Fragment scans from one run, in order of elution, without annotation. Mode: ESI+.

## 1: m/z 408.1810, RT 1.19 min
339.2271 7.7
243.0895 8.0
242.1030 6.7
241.1178 10.3
241.0938 8.0
219.1356 13.0
201.1253 7.2
181.1035 7.7
178.0564 8.5
167.0874 12.6
166.0872 100.0
120.0805 47.8
84.0785 6.3
81.0363 6.3

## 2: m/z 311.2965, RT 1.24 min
311.2953 100.0
293.1108 29.6
292.1188 23.9
266.2589 19.4
265.2578 61.2
264.1257 16.9
263.2374 21.9
213.1245 20.2
182.0801 15.7
166.0882 45.8
165.0589 14.9
133.0816 14.7
120.0804 35.8
97.0655 14.9

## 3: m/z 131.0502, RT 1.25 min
131.0508 60.6
105.0462 7.0
103.8649 5.9
103.0535 100.0
102.9733 9.2
88.9918 10.7
86.0965 55.9
84.9578 7.4

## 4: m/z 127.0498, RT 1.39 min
127.0490 100.0
123.0111 8.5
116.9592 7.0
110.0223 15.8
109.9966 7.9
101.0413 6.1
100.0753 8.8
85.0275 6.4
84.9599 50.0
84.0473 9.9

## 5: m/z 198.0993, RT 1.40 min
188.9671 13.6
182.0025 15.5
181.1360 100.0
181.0991 25.2
178.9716 12.1
173.9868 40.8
163.0561 16.0
156.0991 16.0
155.9753 55.3
152.1349 26.7
152.0671 13.1
144.0270 12.1
131.9996 18.9
111.9889 15.1

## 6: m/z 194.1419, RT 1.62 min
194.1419 83.3
186.1231 6.6
185.1643 6.2
185.1013 8.1
175.1207 87.5
172.1201 9.5
158.0940 13.9
142.0912 6.6
135.0451 8.4
129.1040 9.5
120.0472 8.7
114.1031 6.3
86.0963 100.0
84.0789 7.9

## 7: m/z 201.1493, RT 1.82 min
201.1497 51.7
194.0892 3.3
184.0994 4.9
175.1209 40.6
158.0961 6.2
157.1338 4.7
156.1115 6.2
154.0862 3.7
147.1158 7.7
129.1041 6.2
116.0737 6.5
112.0861 3.4
87.0994 4.1
86.0965 100.0

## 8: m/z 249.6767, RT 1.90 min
248.1393 17.0
227.1779 28.4
201.1239 12.8
200.1855 14.1
199.1817 76.4
176.1202 9.1
175.1215 57.9
158.0967 13.5
147.1142 18.0
129.1016 7.9
120.0815 7.6
110.0719 6.6
86.0963 100.0
84.0793 9.7

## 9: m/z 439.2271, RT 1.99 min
439.2287 23.6
437.2387 12.3
396.1530 4.6
389.6921 7.5
355.1751 8.4
354.6769 23.2
354.1756 100.0
227.1084 4.7
215.1436 9.8
171.1153 27.1
143.1201 13.5
136.0774 6.6
110.0725 6.9
86.0962 5.8

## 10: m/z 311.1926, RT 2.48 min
309.1803 13.0
309.1496 15.1
304.1778 12.1
235.1207 63.5
209.1024 11.8
207.1254 10.1
185.1284 46.3
166.0636 38.6
162.1018 15.2
158.1388 14.9
157.1343 100.0
120.0817 22.5
110.0729 15.0
86.0960 78.3

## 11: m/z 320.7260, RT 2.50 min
320.7266 15.0
285.2062 10.6
245.1713 14.7
244.1684 62.5
226.1574 7.0
171.1145 54.3
166.0883 9.7
157.0974 7.4
147.1142 14.0
144.1224 10.5
143.1194 100.0
129.1033 12.8
120.0819 7.1
86.0966 21.0

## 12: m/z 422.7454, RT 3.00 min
422.7457 38.6
421.2411 24.0
420.2568 21.8
420.2207 38.0
229.1205 31.9
201.1239 100.0
159.0938 24.0
158.0926 23.8
156.0980 25.3
136.0779 21.6
129.1058 27.3
120.0809 38.9
86.0969 77.1
84.0792 24.5

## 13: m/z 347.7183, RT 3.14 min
346.1437 7.6
344.1737 10.4
333.2012 7.6
282.1700 10.7
272.1705 7.8
252.1562 9.3
251.1513 40.2
223.1540 24.4
203.1432 11.2
178.1339 21.7
132.1028 29.3
129.1019 11.7
110.0720 19.2
86.0961 100.0

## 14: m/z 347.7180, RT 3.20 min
346.2116 58.5
346.1749 36.0
341.2052 19.6
317.6602 22.5
251.1509 29.8
223.1560 28.7
185.1321 18.2
175.1136 17.5
173.1307 18.2
149.0641 46.6
132.1021 51.7
123.0452 46.9
86.0943 100.0
84.0426 22.2

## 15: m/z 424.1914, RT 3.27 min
422.2321 11.9
422.1711 11.5
363.2336 10.5
330.6978 41.9
305.1686 10.6
304.1772 23.6
303.1738 100.0
180.1031 81.2
167.0690 18.1
129.1034 13.9
124.0748 18.1
120.0824 24.2
116.0687 13.7
86.0970 25.2

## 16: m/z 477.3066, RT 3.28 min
477.3061 82.0
397.2130 12.2
364.7236 9.1
364.2230 23.9
341.2643 7.4
340.2610 31.8
307.6798 8.0
284.1249 25.1
228.1802 12.5
227.1774 100.0
218.1491 8.4
199.1821 49.5
155.0828 13.4
86.0957 48.6

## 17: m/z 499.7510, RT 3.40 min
499.7495 40.4
497.2844 29.6
497.2211 21.8
490.7487 49.5
229.1561 74.0
229.1191 42.7
201.1251 100.0
175.1224 21.8
171.1141 24.7
147.1138 23.0
136.0775 26.0
129.1030 26.4
120.0819 28.8
86.0965 68.5

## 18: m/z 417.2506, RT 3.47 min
415.2922 31.6
415.2421 36.0
299.0953 31.3
286.1579 100.0
258.1620 85.4
227.1780 26.9
187.0875 39.5
170.0624 51.9
159.0933 78.8
144.0862 29.8
143.1208 30.5
132.0820 34.7
130.0667 56.1
86.0955 49.2

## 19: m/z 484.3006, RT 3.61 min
484.3033 100.0
482.2880 16.3
482.2150 5.2
476.2286 3.6
438.3001 7.5
233.1670 4.9
207.0890 3.3
175.1215 3.4
173.1293 4.2
156.0786 5.2
129.1021 4.6
120.0799 8.5
110.0723 4.8
86.0963 11.7

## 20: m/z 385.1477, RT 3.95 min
385.1493 100.0
383.2561 17.8
383.2066 30.0
383.1719 24.5
373.7002 16.6
343.2036 15.8
316.1512 15.8
311.0902 15.8
301.1558 35.6
299.1118 16.6
252.0899 20.6
225.1238 20.2
181.1064 29.2
97.1004 17.4

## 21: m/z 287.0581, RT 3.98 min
287.0561 100.0
285.0771 34.7
270.0549 10.3
262.1642 6.3
257.0430 8.6
254.1591 6.5
225.0582 8.9
201.1073 8.9
194.1795 6.5
173.0630 6.1
165.1265 8.9
165.0570 18.5
153.0728 5.6
114.0722 11.0

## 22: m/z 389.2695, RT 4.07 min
389.2745 100.0
387.2647 63.7
387.1908 79.6
387.1542 53.1
371.2652 50.4
353.2621 54.9
317.2205 43.4
229.1687 46.0
173.1339 53.1
167.0367 40.7
127.0403 45.1
120.0801 50.4
110.0714 38.9
104.0739 71.7

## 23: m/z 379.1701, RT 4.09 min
379.1703 48.6
377.2209 41.6
377.1779 21.9
357.9417 12.6
331.1198 12.4
317.2701 12.4
227.0667 13.8
218.1528 14.6
217.1502 14.6
209.0833 12.6
202.1256 100.0
188.1099 27.8
174.0959 16.9
130.0509 16.6

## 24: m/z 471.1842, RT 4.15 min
471.1852 100.0
469.3131 20.4
469.2278 7.7
468.3089 48.1
455.3265 5.4
452.2623 4.8
297.1633 5.9
270.1232 5.7
245.1842 6.4
229.1584 8.7
227.1792 8.4
225.1528 5.0
110.0728 4.7
86.0945 6.5

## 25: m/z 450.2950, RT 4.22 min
450.2978 100.0
448.2748 11.9
448.2128 13.8
404.2903 15.0
272.1500 7.3
266.1493 6.0
263.1308 6.1
243.1564 5.9
211.1335 9.6
156.0752 6.3
136.0782 8.3
136.0624 7.4
110.0709 6.8
87.0438 6.7

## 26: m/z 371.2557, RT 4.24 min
369.1909 33.1
369.1562 25.1
354.2537 43.3
353.2486 100.0
253.1916 24.3
249.1706 18.2
213.1618 17.5
212.1643 19.8
211.1480 23.2
171.1147 24.7
167.0819 17.9
147.0828 26.2
143.0858 24.7
86.0964 26.2

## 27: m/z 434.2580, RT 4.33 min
434.2634 25.7
432.3344 100.0
432.2863 19.3
432.2554 43.0
432.2075 14.6
417.3338 15.8
416.2534 35.1
416.1834 18.4
374.1587 15.8
311.2245 21.1
150.0651 14.6
139.1132 15.5
129.1042 26.6
118.0865 93.8

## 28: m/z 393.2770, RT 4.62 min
393.2761 100.0
391.3236 20.8
391.2948 24.1
377.2813 28.3
375.2646 21.7
374.2831 14.4
373.2837 21.1
359.2787 13.9
355.2662 25.7
346.1731 16.3
262.1100 12.8
159.1205 20.1
147.0815 12.3
121.1015 12.3

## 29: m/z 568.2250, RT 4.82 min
547.2145 8.4
546.2102 18.6
545.2085 100.0
529.1982 9.4
528.2084 12.1
527.2002 41.4
465.2459 8.8
448.2422 7.4
447.2444 13.6
429.2316 15.3
412.2268 7.3
411.2217 32.6
393.2159 13.0
355.2667 7.2

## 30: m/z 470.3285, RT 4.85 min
470.3269 100.0
468.3116 22.5
468.2533 4.4
467.3836 4.7
453.2634 4.4
275.1669 3.7
211.1514 3.8
187.1481 6.8
173.1333 5.5
169.1042 4.1
163.1467 3.8
158.1189 7.7
135.1159 3.7
102.0925 4.8

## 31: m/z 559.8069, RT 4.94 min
559.8081 89.4
558.3043 51.1
557.6925 30.6
557.3437 91.7
557.3062 42.9
503.3230 28.8
482.3358 34.1
444.2940 100.0
318.2020 30.6
201.1244 38.8
136.0744 40.0
131.0850 29.4
129.1024 61.2
104.0516 28.2

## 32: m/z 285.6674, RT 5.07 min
283.1643 23.5
274.1570 24.7
272.1589 47.5
263.1571 25.2
261.1512 21.5
260.1485 64.6
254.1490 18.9
251.1460 100.0
242.1390 29.8
236.1362 21.3
233.1319 68.3
224.1274 82.6
215.1226 63.2
95.0812 18.2

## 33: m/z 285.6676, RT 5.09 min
283.1595 24.9
274.1563 50.0
272.1558 87.7
263.1565 44.3
261.1529 24.0
260.1501 79.6
254.1508 38.9
251.1455 100.0
242.1374 78.5
233.1326 90.7
224.1279 65.6
215.1262 44.6
206.1145 45.5
144.0669 27.5

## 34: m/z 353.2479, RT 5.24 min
353.2496 100.0
351.2756 20.6
351.2198 29.1
335.2462 19.6
335.1941 24.0
321.6891 16.1
311.2048 28.5
271.1668 22.8
245.1534 37.6
235.1472 39.9
185.1359 31.3
157.1098 23.7
145.0993 18.0
81.0691 18.4

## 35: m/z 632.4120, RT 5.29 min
632.4107 100.0
630.3938 12.1
630.3572 7.9
629.3234 7.5
590.3352 7.9
465.2498 8.1
448.2427 12.2
447.2490 35.9
432.2048 6.9
429.2403 11.9
428.2621 7.7
355.2657 22.6
176.1563 7.0
110.0712 9.9

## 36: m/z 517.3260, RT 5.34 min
517.3202 12.6
515.3384 15.0
514.3652 12.4
502.2982 12.4
501.3058 25.8
500.3127 76.4
499.3057 43.8
482.3003 43.6
481.2977 14.6
465.2806 31.2
464.2833 100.0
453.3009 14.2
185.1328 19.2
126.0221 29.6

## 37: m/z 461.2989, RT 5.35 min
461.3011 100.0
459.3261 10.7
459.2177 10.7
441.3479 14.3
405.2308 9.8
393.2250 14.8
375.2262 12.8
337.1851 29.1
274.1440 9.8
259.1710 11.0
235.1311 15.4
231.1247 10.7
208.1039 12.3
133.0686 12.5

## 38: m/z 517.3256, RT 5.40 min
517.3220 22.1
515.3330 49.0
515.2885 39.4
515.2099 17.3
514.3677 20.9
514.2922 18.8
500.3075 77.9
499.3069 35.3
499.2548 25.5
483.2922 22.4
482.2954 40.4
465.2883 49.5
464.2843 100.0
189.1655 18.5

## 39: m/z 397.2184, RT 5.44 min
395.3298 39.6
395.2780 83.4
395.2435 77.0
380.3005 46.0
379.2990 49.6
335.2181 35.3
313.1712 100.0
308.1759 35.3
275.1950 41.0
239.0951 48.9
237.0741 50.3
221.1593 34.5
221.0867 93.5
155.0709 32.4

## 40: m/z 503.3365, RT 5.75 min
501.2985 53.4
487.3429 100.0
486.3249 39.4
485.3271 98.6
469.3294 69.7
468.3110 31.2
457.3257 45.7
455.3076 47.5
431.2977 34.4
423.3260 38.9
189.1689 33.5
135.1154 38.0
133.1028 38.5
119.0863 62.0

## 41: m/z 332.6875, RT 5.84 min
331.1767 63.6
331.0860 39.7
321.6757 55.4
321.1857 100.0
320.1883 50.4
317.2780 41.3
312.1794 38.0
310.1669 46.3
309.6722 94.2
296.2275 39.7
271.1543 54.5
262.1420 83.4
185.1020 39.7
159.1090 38.8

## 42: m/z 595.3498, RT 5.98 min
595.3506 19.9
593.3265 6.8
592.3668 3.3
470.2615 4.5
468.2471 3.2
345.1807 3.1
344.1747 3.5
306.1869 3.8
305.1861 10.8
304.1765 13.7
303.1729 67.2
208.0656 3.2
181.1079 15.5
180.1035 100.0

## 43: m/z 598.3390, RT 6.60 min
580.3249 9.1
562.3103 4.8
356.2694 9.0
355.2663 30.9
299.2591 7.7
245.1580 6.0
209.0662 13.7
208.0617 100.0
192.0665 4.9
190.0507 13.3
163.0612 6.0
162.0564 46.9
146.0633 8.9
129.1031 4.5

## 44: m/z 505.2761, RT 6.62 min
505.2739 100.0
503.3792 26.0
503.2523 20.6
502.2979 14.2
487.3467 14.4
486.3357 24.4
485.3303 42.1
484.2556 12.0
466.3223 14.9
203.1804 12.0
183.1226 12.4
179.0495 61.0
162.0229 37.7
83.0494 14.6

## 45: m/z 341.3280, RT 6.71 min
341.3286 100.0
339.3088 5.5
339.2623 21.8
325.2655 7.7
324.3085 11.2
321.2555 7.7
307.2719 5.5
306.2415 4.7
282.2786 14.0
165.0200 5.0
145.1060 5.4
114.1040 6.2
97.0723 5.0
85.0656 5.2

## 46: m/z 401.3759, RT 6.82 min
401.3766 100.0
365.2594 2.6
359.2912 4.4
358.2841 10.6
342.3018 4.9
340.2790 2.4
325.2523 6.9
324.2908 6.6
322.2573 2.5
264.2680 3.0
190.1671 2.4
109.1002 2.8
102.0529 3.2
98.0663 3.3

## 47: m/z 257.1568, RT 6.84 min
255.1495 14.5
246.1478 52.9
243.1406 11.0
237.1450 18.2
234.1423 75.5
225.1369 100.0
216.1289 19.7
197.0454 10.2
190.1032 16.0
177.0868 11.7
177.0455 12.5
170.0780 32.4
143.0567 12.0
107.0847 14.2

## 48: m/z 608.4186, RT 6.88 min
608.4227 100.0
606.4933 29.5
605.4947 71.7
600.4217 16.2
599.9221 16.0
467.2740 30.5
466.2583 14.2
450.2619 14.2
449.2539 52.8
431.2466 32.2
414.2428 12.3
396.2350 14.7
358.2836 31.0
357.2816 97.3

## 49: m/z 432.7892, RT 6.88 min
431.2506 82.2
430.7567 18.6
430.3217 34.3
421.7826 55.0
421.2828 100.0
415.3257 26.4
414.2378 17.0
413.2372 37.7
412.7733 36.6
412.2731 96.1
412.2292 17.3
358.2818 29.3
357.2798 84.6
119.0847 28.3

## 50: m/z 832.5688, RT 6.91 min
442.2886 3.0
441.2807 21.5
440.2787 100.0
437.1951 5.8
423.2680 1.8
422.2711 6.8
379.2262 3.3
358.2851 1.2
357.2791 2.5
301.2681 1.8
300.2617 8.5
299.2609 48.7
268.2672 2.1
216.0649 2.3

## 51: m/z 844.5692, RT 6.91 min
542.3236 3.4
454.3342 9.7
453.2801 25.1
452.2791 100.0
434.2714 3.4
416.3257 3.7
410.3138 4.7
398.3139 3.9
397.3119 6.4
357.2754 6.6
312.2671 5.5
311.2585 26.2
285.2463 4.2
280.2680 3.9

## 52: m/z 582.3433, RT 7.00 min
582.3446 8.1
561.3000 6.3
373.2696 5.6
356.2649 13.0
355.2652 41.7
337.2512 11.9
193.0716 12.4
192.0680 100.0
192.0202 5.5
174.0571 23.4
153.0894 5.5
147.1223 6.1
146.0620 67.1
104.1062 6.6

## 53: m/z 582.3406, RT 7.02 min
564.3259 5.7
561.3095 4.7
546.3585 5.1
439.3650 5.0
356.2720 15.5
355.2669 50.4
227.1852 5.3
193.0705 20.5
192.0668 100.0
174.0573 21.4
159.1193 5.7
147.0640 6.3
146.0608 59.1
104.1079 5.2

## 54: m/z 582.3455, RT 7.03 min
582.3387 5.9
580.3252 5.7
561.3273 5.5
356.2673 9.1
355.2647 38.6
200.1507 5.4
193.0715 13.5
192.0666 100.0
188.0718 5.5
174.0568 36.2
147.0647 5.5
146.0618 54.7
135.1199 5.2
128.0505 5.5

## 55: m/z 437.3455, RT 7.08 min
437.3471 18.8
435.3431 2.1
422.2696 19.7
379.2286 6.1
300.2652 9.4
299.2599 100.0
269.2753 3.0
268.2636 7.4
243.2258 2.4
216.0712 5.4
201.1685 2.0
155.0143 5.7
135.1211 2.7
95.0861 3.5

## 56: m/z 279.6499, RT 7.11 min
269.8358 19.2
257.8741 15.3
253.0691 22.7
249.1465 14.8
241.1018 17.7
240.1012 72.9
237.1489 16.3
184.0747 100.0
181.1533 15.8
172.9593 19.2
166.0689 16.7
154.9444 24.6
104.1068 26.1
86.0945 14.8

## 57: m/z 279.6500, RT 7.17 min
271.1329 19.6
260.7808 22.6
260.1517 16.7
249.1237 22.6
240.1036 100.0
228.9765 20.2
210.9674 17.9
195.0786 15.5
190.9662 42.8
184.0733 29.8
172.9544 19.6
167.0273 16.1
166.0701 20.8
111.0832 17.9

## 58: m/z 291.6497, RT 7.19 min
273.1909 50.7
262.1166 52.2
240.1045 100.0
198.9702 68.7
184.0780 91.1
152.0394 59.7
148.0392 50.7
136.9337 95.5
131.0057 59.7
121.1017 68.7
112.9874 47.8
98.9839 47.8
91.0561 58.2
86.0984 58.2

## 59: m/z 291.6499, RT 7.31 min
262.1069 37.1
228.9823 35.0
184.0731 94.9
181.0269 41.2
180.9598 87.7
167.0455 39.2
162.9507 38.1
154.9420 34.0
135.1180 35.0
131.0031 35.0
125.0019 70.1
112.0886 35.0
104.1058 100.0
95.0815 45.4

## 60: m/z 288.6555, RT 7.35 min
286.1527 29.0
279.1361 26.7
277.1567 24.4
273.2260 20.6
272.0313 28.2
264.7139 20.6
260.1568 20.6
240.1039 26.7
238.0920 20.6
216.1018 19.8
213.0198 29.8
184.0777 100.0
104.1053 35.1
91.0546 21.4

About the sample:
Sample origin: Mus musculus
Mass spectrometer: maXis
Strain: C57Bl/6
Health: obese, CD8KO
Antibiotics: none
Extract: ethanol-water (9:1)
Genotype: Cd8a knockout
Method: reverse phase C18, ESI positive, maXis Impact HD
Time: 11 months
Treatment: normal chow diet
Material: feces
Data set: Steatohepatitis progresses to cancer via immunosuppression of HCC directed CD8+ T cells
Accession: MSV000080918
